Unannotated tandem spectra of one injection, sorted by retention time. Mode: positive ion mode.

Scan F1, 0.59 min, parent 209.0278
strong: 109.028 / 182.996 / 201.006 / 164.986 / 84.961 | weak: 81.034 / 136.993 / 155.003 / 155.015 / 173.011 / 102.971 / 110.972 / 146.011 / 157.019 / 146.995 / 128.983 / 106.979

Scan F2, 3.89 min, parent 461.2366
strong: 461.235 | weak: 343.080 / 299.183 / 459.215 / 313.072 / 344.084 / 373.079 / 367.075

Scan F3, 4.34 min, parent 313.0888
strong: 156.076 / 156.012 / 108.045 / 311.080 | weak: 155.069 / 154.059 / 245.104 / 313.093 / 157.080 / 218.022 / 99.045 / 173.059 / 92.052 / 109.047 / 181.046 / 141.046 / 156.044 / 158.011 / 230.081 / 149.012 / 159.058

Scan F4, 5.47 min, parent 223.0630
strong: 209.013 / 182.116 / 207.033 / 190.997 / 210.008 | weak: 164.106 / 94.064

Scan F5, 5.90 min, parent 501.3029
strong: 501.302 | weak: 337.206 / 499.301 / 319.194 / 203.052 / 355.211 / 435.180 / 453.195

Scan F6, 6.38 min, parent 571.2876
strong: 311.259 | weak: 312.263 / 155.011 / 371.212 / 353.200 / 337.244 / 261.035 / 237.221 / 135.117 / 173.019 / 354.199

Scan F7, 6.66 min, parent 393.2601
strong: 393.262 | weak: 335.151

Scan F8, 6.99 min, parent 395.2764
strong: 395.276 | weak: 296.295 / 335.184

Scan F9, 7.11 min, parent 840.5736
strong: 544.337 / 485.264 / 545.341 | weak: 146.981 / 486.267 / 339.289 / 546.345

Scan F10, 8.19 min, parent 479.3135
strong: 479.313 | weak: 364.177 / 308.114 / 251.046 / 252.049 / 307.108 / 363.176 / 365.175 / 187.037 / 309.116 / 447.259 / 191.105 / 477.294

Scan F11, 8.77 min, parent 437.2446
strong: 165.090 | weak: 109.102 / 160.073 / 136.930 / 205.123 / 154.944 / 177.101 / 316.995 / 155.011 / 95.084

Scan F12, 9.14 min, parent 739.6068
strong: 381.297 | weak: 382.300 / 599.501 / 184.072 / 597.490 / 306.279 / 600.509 / 304.266 / 598.491 / 307.283 / 383.301 / 337.271

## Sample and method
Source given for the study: food metagenome
Instrument: maXis
Preparation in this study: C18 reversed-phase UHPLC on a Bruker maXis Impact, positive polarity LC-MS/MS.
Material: pistachio baklava
Setting: food
Method: maXis Impact C18 RP-UHPLC positive mode
Title: GFOP CMI workshop test data
Accession: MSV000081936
